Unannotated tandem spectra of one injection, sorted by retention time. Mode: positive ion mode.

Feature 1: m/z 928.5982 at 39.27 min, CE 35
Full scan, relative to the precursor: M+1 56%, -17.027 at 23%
309.3473 5
477.4177 5
569.4218 12
570.3732 10
587.4592 100
588.5943 20
641.9019 9
731.5970 7
746.7656 6
911.5385 9

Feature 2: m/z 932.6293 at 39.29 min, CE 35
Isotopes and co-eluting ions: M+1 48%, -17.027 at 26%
405.0625 8
479.5191 7
493.5366 7
519.2538 7
573.4149 11
591.3853 11
655.3034 100
681.3984 72
771.5845 18
914.8543 8

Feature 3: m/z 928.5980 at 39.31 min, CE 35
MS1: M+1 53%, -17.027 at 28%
335.3246 4
569.4222 19
587.4372 100
731.2413 8

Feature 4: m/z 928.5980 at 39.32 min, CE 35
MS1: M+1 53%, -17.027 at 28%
309.2063 8
337.4149 8
491.3376 6
517.4802 8
569.3690 6
587.3943 100
588.4840 26
590.4317 5
885.5875 6
908.6271 6

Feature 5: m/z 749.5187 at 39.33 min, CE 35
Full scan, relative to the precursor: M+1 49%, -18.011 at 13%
227.0089 9
454.0459 10
583.5442 10
587.5545 100
629.3992 14
677.5707 19
689.1562 14
695.6042 20
713.3527 13
731.1332 78

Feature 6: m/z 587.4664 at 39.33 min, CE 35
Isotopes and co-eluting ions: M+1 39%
335.2813 7
475.4698 9
477.3170 11
489.4152 13
495.4936 38
503.4125 8
513.3932 14
517.3714 6
531.4026 7
569.4023 100

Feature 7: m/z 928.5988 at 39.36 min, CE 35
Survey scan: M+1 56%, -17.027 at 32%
309.2338 2
335.2628 4
569.4103 15
587.3629 100
731.4400 4

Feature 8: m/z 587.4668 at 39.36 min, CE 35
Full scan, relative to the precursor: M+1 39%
335.2733 7
475.3690 10
477.5256 12
489.3840 16
495.4026 38
503.4694 9
513.5012 15
517.4429 7
551.3342 7
569.5458 100

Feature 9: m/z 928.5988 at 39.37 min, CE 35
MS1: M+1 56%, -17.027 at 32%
309.0845 6
368.1366 7
495.7018 6
569.5615 15
570.6249 14
586.8878 25
587.4894 100
588.4483 11
731.4964 8
869.3504 9

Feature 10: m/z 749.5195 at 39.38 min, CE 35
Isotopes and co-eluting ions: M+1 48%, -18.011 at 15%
424.8536 17
435.4642 19
537.5966 11
587.5022 81
593.1938 13
695.4333 47
713.4037 30
730.7897 29
731.4046 100
740.3358 18

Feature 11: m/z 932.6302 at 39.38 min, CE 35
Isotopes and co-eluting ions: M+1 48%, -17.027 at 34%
519.0328 9
521.4611 7
591.3306 15
653.4489 6
655.3378 93
681.4355 100
771.3040 7
850.9482 7
886.8864 11
913.5090 10

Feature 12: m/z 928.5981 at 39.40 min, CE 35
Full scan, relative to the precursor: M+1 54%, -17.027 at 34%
335.2463 5
569.5112 16
587.4083 100
731.3690 7

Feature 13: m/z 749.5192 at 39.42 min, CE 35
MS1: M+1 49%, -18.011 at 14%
471.7571 16
511.2355 13
561.4786 24
587.5046 100
653.5087 15
677.3591 30
695.5128 14
713.4398 28
731.0800 83
731.7822 21

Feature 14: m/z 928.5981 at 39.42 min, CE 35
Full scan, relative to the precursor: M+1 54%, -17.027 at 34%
309.2704 8
335.2275 4
383.4722 3
477.4572 3
569.4055 13
570.3970 8
587.3837 100
588.5032 9
730.9855 4
878.4317 6

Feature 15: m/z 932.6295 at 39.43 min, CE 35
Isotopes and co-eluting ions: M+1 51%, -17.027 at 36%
405.1071 3
493.4409 3
519.2855 7
590.8187 7
653.4849 10
655.3588 100
681.4410 70
683.3299 3
717.2219 4
771.4879 16

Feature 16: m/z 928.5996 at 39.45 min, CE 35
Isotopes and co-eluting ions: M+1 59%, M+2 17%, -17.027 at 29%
335.3865 5
569.4082 17
587.3971 100
731.2472 7

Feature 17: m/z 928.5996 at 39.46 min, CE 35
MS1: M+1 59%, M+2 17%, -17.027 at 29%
309.1033 5
495.5568 5
569.4515 12
587.4008 100
588.5353 20
731.0953 6
747.5761 4
812.7660 4
884.2972 5
908.1180 10

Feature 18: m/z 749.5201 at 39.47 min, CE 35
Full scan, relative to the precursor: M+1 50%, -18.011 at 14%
323.3613 20
345.8798 21
471.1742 30
587.4429 100
611.5525 19
671.4380 24
689.5867 22
712.9078 50
713.5215 40
731.2763 92

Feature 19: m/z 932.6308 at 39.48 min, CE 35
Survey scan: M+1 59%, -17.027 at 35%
493.3949 10
573.7137 7
588.5204 2
591.3248 8
619.3600 4
653.3710 5
655.2890 100
681.3128 55
771.4487 10
888.5602 3

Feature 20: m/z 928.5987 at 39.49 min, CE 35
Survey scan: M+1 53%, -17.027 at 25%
309.3660 2
335.2604 5
495.4802 2
569.4835 18
587.3815 100
731.3187 6

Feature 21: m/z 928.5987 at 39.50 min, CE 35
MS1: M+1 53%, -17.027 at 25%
495.4543 3
570.5794 3
587.4005 100
588.3677 41
731.7206 8
732.5007 8
749.3124 4
883.4009 5
909.4656 4
911.5798 5

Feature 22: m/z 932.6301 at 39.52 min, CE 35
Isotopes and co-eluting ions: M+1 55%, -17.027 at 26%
335.3318 5
405.1327 8
430.6976 6
573.4975 11
653.4705 6
655.3537 100
681.3829 67
708.0296 6
771.5894 27
913.5465 7

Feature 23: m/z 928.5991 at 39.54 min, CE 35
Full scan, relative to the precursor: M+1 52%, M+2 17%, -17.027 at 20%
309.2195 2
335.2101 4
495.4913 2
569.3978 17
587.3813 100
731.2768 7

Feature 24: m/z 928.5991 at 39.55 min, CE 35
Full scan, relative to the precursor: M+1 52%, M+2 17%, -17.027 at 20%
335.3911 2
471.5207 2
569.5704 15
587.4178 100
588.4650 10
731.0928 5
848.2295 2
865.6869 4
909.3917 2
910.5259 2

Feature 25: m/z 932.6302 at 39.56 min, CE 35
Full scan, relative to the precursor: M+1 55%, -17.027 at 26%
591.3165 13
653.3131 6
655.3508 100
681.5272 34
683.6639 5
759.8882 4
770.4733 5
771.6561 14
902.3466 3
914.2833 10

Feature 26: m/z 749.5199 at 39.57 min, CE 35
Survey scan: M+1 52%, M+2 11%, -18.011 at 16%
495.4518 8
587.5691 100
651.5102 8
671.6209 7
695.3380 20
696.1403 6
713.2905 15
727.0239 15
730.9805 37
731.6437 29

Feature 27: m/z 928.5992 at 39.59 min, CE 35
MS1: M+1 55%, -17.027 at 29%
335.3287 4
569.5309 14
587.3919 100
731.2252 6

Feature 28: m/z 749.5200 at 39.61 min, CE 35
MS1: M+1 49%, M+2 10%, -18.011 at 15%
351.3100 13
479.2263 22
491.5973 11
587.4463 100
590.4442 20
629.6042 15
656.5735 19
677.5605 11
713.5013 26
731.3740 88

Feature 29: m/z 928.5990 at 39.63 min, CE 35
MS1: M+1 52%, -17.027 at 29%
335.3299 5
495.4508 2
569.5886 16
587.3723 100
731.2889 7

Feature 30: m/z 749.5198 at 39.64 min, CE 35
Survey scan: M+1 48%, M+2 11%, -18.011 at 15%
335.2808 10
405.1926 10
531.9550 12
587.5268 100
650.9963 9
671.2791 10
695.2466 15
713.2803 11
717.3850 13
731.2551 43

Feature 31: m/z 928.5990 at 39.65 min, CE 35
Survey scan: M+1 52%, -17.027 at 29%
309.2678 5
477.3231 4
496.7586 3
569.4272 11
587.4445 100
588.3685 13
615.4196 4
731.5826 6
732.3064 4
910.4938 3

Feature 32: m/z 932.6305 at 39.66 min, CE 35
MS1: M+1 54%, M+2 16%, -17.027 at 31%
313.2635 8
335.1480 7
493.2526 8
591.0891 31
653.4565 13
655.4743 100
681.4442 67
683.6247 7
771.2028 10
900.4589 7

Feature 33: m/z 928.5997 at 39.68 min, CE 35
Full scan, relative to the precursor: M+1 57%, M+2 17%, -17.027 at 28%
335.3492 3
569.5286 17
587.4180 100
731.3257 7

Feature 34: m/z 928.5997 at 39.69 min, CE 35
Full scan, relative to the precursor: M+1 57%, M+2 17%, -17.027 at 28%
309.2735 5
335.1863 4
440.1242 2
569.5873 22
587.4315 100
588.6050 3
731.4558 5
908.9902 2
910.6428 4

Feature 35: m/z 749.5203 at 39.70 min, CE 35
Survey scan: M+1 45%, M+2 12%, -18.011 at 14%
459.4341 11
499.2483 14
587.4847 100
629.6508 13
635.3737 11
653.6671 15
672.2880 12
695.4844 23
713.7025 24
731.2415 91

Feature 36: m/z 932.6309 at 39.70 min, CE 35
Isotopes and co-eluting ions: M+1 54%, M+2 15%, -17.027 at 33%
493.2853 9
573.4848 11
591.3430 21
653.4545 15
655.4120 100
681.4887 100
683.4381 6
734.1725 7
735.4737 6
771.6487 22

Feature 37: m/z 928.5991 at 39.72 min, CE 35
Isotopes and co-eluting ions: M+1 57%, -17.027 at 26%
309.2895 2
335.2401 4
569.4325 18
587.4072 100
731.1980 7

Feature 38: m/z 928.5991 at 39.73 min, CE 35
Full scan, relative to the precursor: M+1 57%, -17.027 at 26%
461.5082 6
489.2800 4
569.6339 21
587.4774 100
588.4072 13
671.3274 6
731.2309 6
732.4603 4
749.4085 4
910.8649 9

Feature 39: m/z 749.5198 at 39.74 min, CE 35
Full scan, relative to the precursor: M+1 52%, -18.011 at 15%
345.2254 12
453.2958 12
461.4637 14
587.3372 100
671.4882 14
672.2867 14
695.4438 35
713.5569 28
731.3410 89
732.0964 25

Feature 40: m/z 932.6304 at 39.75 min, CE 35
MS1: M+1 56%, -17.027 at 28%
493.5320 11
519.3032 10
521.4802 7
589.2491 6
591.1215 20
654.7665 5
655.4432 100
681.4487 61
683.4954 20
771.6852 7

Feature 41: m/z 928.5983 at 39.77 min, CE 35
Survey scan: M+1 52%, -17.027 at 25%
309.2582 2
335.2221 4
569.4775 16
587.3990 100
731.2941 6

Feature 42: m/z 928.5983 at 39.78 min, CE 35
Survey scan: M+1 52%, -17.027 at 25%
309.0703 4
335.3034 4
546.2449 3
569.3202 12
587.4776 100
588.4131 18
731.1860 6
771.7472 3
809.4230 4
862.3809 3

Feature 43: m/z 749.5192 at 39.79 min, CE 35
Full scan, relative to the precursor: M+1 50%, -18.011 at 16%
587.5443 96
662.2951 26
663.2509 16
671.3863 50
676.9313 19
695.4893 17
713.2938 61
729.4786 20
730.6348 43
731.3025 100

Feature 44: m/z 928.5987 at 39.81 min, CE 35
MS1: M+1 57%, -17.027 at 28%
335.3406 4
569.5164 15
587.4190 100
731.4030 5

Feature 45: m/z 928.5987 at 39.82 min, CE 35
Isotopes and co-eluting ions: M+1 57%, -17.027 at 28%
335.3882 4
476.4447 4
508.0054 4
569.3722 20
570.4052 5
587.4500 100
588.4118 49
713.6100 4
731.3460 4
910.7775 6

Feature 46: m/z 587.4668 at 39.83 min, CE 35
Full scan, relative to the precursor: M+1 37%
461.4030 5
475.4250 11
477.4053 11
489.4088 17
495.4128 34
503.2943 12
513.5418 16
531.3040 8
551.4147 5
569.3961 100

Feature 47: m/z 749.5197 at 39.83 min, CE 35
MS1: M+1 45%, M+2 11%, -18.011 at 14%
267.2674 10
309.3110 13
587.4308 100
639.6655 12
671.1540 22
678.1767 11
695.4775 15
713.3608 28
730.4835 24
731.4438 67

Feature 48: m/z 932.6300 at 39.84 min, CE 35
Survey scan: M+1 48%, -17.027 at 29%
335.0309 4
493.3841 5
519.2492 5
590.7391 8
591.6807 10
653.4013 24
655.3828 100
681.5117 45
683.5751 10
771.5491 16

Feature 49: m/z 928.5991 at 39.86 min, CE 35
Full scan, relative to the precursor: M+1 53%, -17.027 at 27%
309.2131 2
335.2881 4
495.3687 2
569.5329 17
587.4316 100
731.4492 6

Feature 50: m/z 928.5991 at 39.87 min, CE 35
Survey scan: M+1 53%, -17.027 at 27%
435.4832 4
568.5391 7
569.4130 22
570.4428 8
587.3007 100
588.4318 25
637.3652 4
732.3255 4
832.0627 4
911.6913 4

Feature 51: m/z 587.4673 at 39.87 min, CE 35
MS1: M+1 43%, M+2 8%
461.3849 6
463.3844 6
475.3636 9
477.5258 12
489.3926 13
495.4180 30
503.3859 9
513.4265 15
517.4856 6
569.4771 100

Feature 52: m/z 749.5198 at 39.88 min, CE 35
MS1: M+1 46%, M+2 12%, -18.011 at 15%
419.1121 13
587.2394 100
587.8487 43
651.4308 17
677.4733 21
695.5621 42
712.6001 20
713.4424 54
731.0676 99
731.8809 29

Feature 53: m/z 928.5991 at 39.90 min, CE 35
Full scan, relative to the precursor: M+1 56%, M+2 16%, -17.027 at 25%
335.2967 4
495.3704 2
569.4846 18
587.4014 100
731.3007 5

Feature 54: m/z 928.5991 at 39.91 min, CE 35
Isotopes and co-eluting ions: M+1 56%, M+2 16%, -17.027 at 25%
494.9562 7
514.6992 7
569.3881 13
570.6680 20
587.5359 100
588.5318 35
731.9075 7
857.5129 6
866.5469 5
911.5994 9

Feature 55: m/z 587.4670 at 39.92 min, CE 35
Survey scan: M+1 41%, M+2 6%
309.2764 5
475.3839 9
477.3425 15
489.3376 13
495.3991 36
503.3217 9
513.4892 15
517.5095 6
531.5695 5
569.3882 100

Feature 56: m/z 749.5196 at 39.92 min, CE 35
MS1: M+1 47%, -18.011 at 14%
343.0216 5
581.7742 7
587.3859 80
651.3655 6
671.4517 13
692.3316 8
695.1539 14
695.8408 5
713.6607 11
731.3393 100

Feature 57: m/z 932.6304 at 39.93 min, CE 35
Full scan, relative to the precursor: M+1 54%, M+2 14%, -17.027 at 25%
335.3349 5
405.2142 8
475.0491 7
591.4786 16
653.6096 19
655.3810 100
681.3985 59
683.1582 7
771.4601 13
886.3228 5

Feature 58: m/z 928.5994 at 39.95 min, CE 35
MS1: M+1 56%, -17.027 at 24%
335.2836 4
495.3759 2
569.5043 16
587.3924 100
731.1718 7

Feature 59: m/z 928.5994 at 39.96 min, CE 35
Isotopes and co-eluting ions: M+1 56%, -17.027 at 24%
335.2210 9
495.3793 12
569.3996 12
587.4147 100
588.6821 18
728.5511 6
731.1072 13
750.1620 4
873.1362 5
891.6696 5

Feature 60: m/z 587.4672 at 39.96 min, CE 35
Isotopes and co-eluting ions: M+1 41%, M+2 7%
335.2277 7
337.3060 6
475.4036 11
477.4510 12
489.3333 15
495.4551 37
503.4332 11
513.4216 15
517.5410 7
569.4280 100

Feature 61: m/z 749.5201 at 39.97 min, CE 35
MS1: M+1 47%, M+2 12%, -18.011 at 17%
559.6444 13
587.4567 100
621.4664 13
651.5239 10
677.2936 9
684.0886 19
695.2204 11
713.6415 34
731.2330 95
737.1361 9

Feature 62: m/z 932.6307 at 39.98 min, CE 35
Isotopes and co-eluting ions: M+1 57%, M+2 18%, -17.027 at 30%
493.5071 20
588.3461 10
589.4410 8
590.7253 13
591.4308 11
653.3019 22
655.3316 100
681.4663 57
683.4796 18
913.5668 12

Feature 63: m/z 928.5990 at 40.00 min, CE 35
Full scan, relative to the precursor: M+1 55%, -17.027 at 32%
309.3206 2
335.2936 4
569.5475 18
587.4167 100
731.1935 6

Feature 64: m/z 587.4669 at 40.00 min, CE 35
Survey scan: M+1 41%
335.3607 5
475.4343 8
477.4737 13
489.3762 10
495.4199 38
503.4696 8
513.5070 13
531.4072 7
551.2794 5
569.4791 100

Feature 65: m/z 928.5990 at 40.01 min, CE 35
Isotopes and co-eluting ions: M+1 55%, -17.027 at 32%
308.9882 8
362.7772 10
503.3840 8
569.5067 30
570.4287 16
587.4334 100
588.3030 52
707.1745 8
731.1766 12
910.7684 10

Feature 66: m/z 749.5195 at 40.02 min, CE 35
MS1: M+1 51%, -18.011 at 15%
405.1049 11
443.4208 8
519.0255 9
585.2381 8
587.3780 63
667.5380 7
671.8596 9
695.4736 16
713.3250 23
731.4528 100

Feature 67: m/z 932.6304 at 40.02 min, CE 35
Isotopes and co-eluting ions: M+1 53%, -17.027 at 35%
335.2253 11
491.2496 8
573.3814 9
590.9649 7
653.4836 38
655.3046 100
681.4853 52
683.3040 15
771.3514 15
771.9812 10

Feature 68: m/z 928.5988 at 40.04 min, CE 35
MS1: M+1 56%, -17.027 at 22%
335.3174 4
569.4067 16
587.3907 100
731.3113 6

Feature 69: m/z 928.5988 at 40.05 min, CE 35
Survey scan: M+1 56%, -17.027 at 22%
532.5247 5
569.5658 15
570.6725 5
587.4093 100
588.6042 12
695.2307 4
731.1511 10
749.2480 5
867.3616 4
910.8367 7

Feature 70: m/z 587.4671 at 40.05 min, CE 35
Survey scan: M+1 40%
311.3856 6
335.2908 6
475.4949 10
477.4103 15
489.3902 17
495.4938 41
503.3752 9
513.4575 19
531.4600 7
569.4033 100

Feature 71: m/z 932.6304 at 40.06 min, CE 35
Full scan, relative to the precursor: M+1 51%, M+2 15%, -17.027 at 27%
493.2571 7
591.4299 23
653.3768 37
655.4720 100
681.4882 68
683.4164 24
771.6122 10
827.4534 8
851.3505 6
915.0009 6

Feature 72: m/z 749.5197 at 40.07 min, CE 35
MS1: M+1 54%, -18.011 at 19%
345.0598 13
417.2323 12
586.7471 27
587.4832 56
615.0849 15
629.5588 23
677.4982 17
695.3321 16
713.3513 30
730.9659 100

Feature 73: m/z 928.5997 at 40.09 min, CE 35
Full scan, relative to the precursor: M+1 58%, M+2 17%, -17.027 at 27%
309.3026 2
335.2832 4
569.4793 17
587.3832 100
731.4152 6

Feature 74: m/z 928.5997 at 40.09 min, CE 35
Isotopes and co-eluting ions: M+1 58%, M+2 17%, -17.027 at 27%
335.1562 10
397.2751 5
569.4700 23
570.6122 3
587.4820 100
588.4750 8
731.2084 6
909.1187 4
910.0812 6
911.4552 4

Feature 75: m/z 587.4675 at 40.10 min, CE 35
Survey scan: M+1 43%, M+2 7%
311.3493 5
475.4568 11
477.4131 15
489.4789 14
495.5168 30
503.4307 10
513.5015 15
517.3107 8
551.4093 5
569.3935 100

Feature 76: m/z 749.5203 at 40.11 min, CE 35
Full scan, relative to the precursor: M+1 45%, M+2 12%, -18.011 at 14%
469.2898 8
569.3619 8
587.0472 24
587.6591 100
651.5757 9
664.1268 9
681.6141 10
695.2330 21
713.4435 20
731.2946 82

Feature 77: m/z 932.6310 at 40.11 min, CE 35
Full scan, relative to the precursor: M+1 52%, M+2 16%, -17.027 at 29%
590.8200 7
591.5452 10
653.3122 37
655.4071 100
681.4416 51
683.3796 22
771.6177 19
808.1541 6
850.2325 10
914.1011 8

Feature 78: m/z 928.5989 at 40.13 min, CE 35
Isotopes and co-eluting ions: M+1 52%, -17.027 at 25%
335.2827 3
569.4464 18
587.4313 100
731.2059 7

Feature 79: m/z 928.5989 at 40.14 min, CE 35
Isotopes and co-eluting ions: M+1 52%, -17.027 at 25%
309.3591 4
335.3863 5
407.3049 5
473.2672 5
551.2064 5
569.5397 20
587.4295 100
588.4326 13
767.0060 5
910.6747 7

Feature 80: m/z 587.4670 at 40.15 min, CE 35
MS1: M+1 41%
461.2774 6
475.4902 9
477.3937 17
489.4091 11
495.4656 33
503.4200 11
513.4714 15
531.3243 6
551.4183 6
569.4113 100

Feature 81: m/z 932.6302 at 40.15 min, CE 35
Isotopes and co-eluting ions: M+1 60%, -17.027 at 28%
335.0496 7
493.4112 11
589.0106 11
590.7834 14
591.5283 12
653.5251 33
655.2703 100
681.4614 85
683.5823 28
771.5834 11

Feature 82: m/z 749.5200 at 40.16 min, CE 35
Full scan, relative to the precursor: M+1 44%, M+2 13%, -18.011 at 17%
489.5310 14
587.5789 85
617.8016 16
677.7048 13
685.8541 15
695.3954 58
713.4021 38
730.7095 61
731.3546 100
740.2896 12

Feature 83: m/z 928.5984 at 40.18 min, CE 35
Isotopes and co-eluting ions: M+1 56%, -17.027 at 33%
335.2339 3
495.4747 2
569.4307 17
587.3964 100
731.2462 8

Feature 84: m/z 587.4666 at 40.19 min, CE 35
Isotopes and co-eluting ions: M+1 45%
335.3309 5
463.3924 6
475.4662 10
477.3953 13
489.5123 11
495.4034 36
503.4308 9
513.4175 13
517.3923 6
569.4468 100

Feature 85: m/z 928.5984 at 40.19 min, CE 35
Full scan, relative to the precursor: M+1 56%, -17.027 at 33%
543.2040 5
569.4256 7
570.5853 6
587.4061 100
588.5975 18
703.3517 7
731.3519 9
766.6259 8
843.2563 5
849.3372 4

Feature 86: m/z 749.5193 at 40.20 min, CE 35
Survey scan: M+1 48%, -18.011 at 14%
587.5940 100
611.4882 13
615.4171 14
628.9831 13
648.2957 14
651.5432 16
659.8406 13
671.5423 18
713.4370 56
731.0666 76

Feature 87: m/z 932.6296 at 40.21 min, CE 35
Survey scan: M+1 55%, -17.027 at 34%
405.3074 7
590.9070 9
591.5875 10
653.3206 46
655.2863 100
681.4593 52
683.5185 21
767.0129 10
771.6305 10
846.5765 8

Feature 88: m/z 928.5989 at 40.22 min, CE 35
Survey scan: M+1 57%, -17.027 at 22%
309.2601 2
335.2970 3
495.4161 2
569.4109 18
587.4265 100
731.3951 6

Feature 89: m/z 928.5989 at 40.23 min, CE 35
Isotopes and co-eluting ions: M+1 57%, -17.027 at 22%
337.2455 5
569.4364 25
570.4128 3
573.4519 3
587.4216 100
588.4568 22
731.5236 9
732.8915 3
883.2188 3
911.5318 9

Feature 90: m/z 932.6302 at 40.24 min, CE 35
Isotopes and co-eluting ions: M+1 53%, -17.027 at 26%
313.3211 7
591.0953 26
653.4954 46
655.3880 100
680.8261 5
681.4628 55
683.4641 18
771.5850 7
775.7579 5
914.5945 7

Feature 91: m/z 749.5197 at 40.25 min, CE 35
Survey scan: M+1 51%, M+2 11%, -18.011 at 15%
415.2355 13
443.0851 10
587.3893 100
629.4807 10
641.6409 10
671.2702 19
695.3425 20
703.6423 12
713.6392 15
731.3113 75

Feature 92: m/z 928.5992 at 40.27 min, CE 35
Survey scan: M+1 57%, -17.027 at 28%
335.3806 3
495.4059 2
569.4946 18
587.4069 100
731.4894 5

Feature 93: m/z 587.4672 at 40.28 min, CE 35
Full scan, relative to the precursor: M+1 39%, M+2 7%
475.3907 10
477.4188 15
489.3780 10
495.4966 32
503.3861 8
513.4210 16
517.4111 6
531.4681 5
551.4001 7
569.4294 100

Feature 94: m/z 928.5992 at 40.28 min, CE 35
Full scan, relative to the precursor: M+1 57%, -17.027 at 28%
309.1205 7
337.1482 6
391.4153 10
569.6883 18
587.4398 100
588.5408 25
658.4600 5
731.3926 11
749.3347 5
917.3066 18

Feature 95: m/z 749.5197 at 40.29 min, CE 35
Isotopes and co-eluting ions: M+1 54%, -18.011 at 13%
405.4084 17
435.5217 16
479.1517 16
493.2167 21
587.5127 100
633.2821 16
671.7359 24
695.4210 66
713.3884 21
731.3997 93

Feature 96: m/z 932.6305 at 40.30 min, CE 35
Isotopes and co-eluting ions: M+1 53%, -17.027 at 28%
491.3087 7
519.3939 10
591.4354 29
653.3988 79
655.3882 100
681.3756 70
683.4488 35
771.3328 12
913.0036 6
914.9582 6

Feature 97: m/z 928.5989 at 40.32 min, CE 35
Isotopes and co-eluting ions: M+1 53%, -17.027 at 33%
335.2403 3
337.2058 2
569.4053 17
587.4105 100
731.2784 6

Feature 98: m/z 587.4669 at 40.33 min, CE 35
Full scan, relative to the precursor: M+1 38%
461.3074 6
475.3707 6
477.3405 14
489.4099 11
495.3759 30
503.4595 7
513.5636 12
517.3543 5
531.3965 7
569.4449 100

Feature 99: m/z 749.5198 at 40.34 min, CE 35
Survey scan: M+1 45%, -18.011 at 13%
398.3664 8
587.5721 100
597.4155 9
635.4680 11
667.5584 14
671.4251 30
695.5455 11
713.1545 23
713.8292 8
731.1301 72

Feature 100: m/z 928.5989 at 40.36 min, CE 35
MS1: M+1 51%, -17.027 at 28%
335.2166 3
337.3375 2
495.4824 2
569.5268 16
587.4144 100
731.4120 7

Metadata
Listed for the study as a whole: Physcomitrium patens, blank sample
Mass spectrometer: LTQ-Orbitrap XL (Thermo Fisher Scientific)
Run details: organism: Physcomitrium patens; strain: Gransden; treatment: 18O treatment
Title: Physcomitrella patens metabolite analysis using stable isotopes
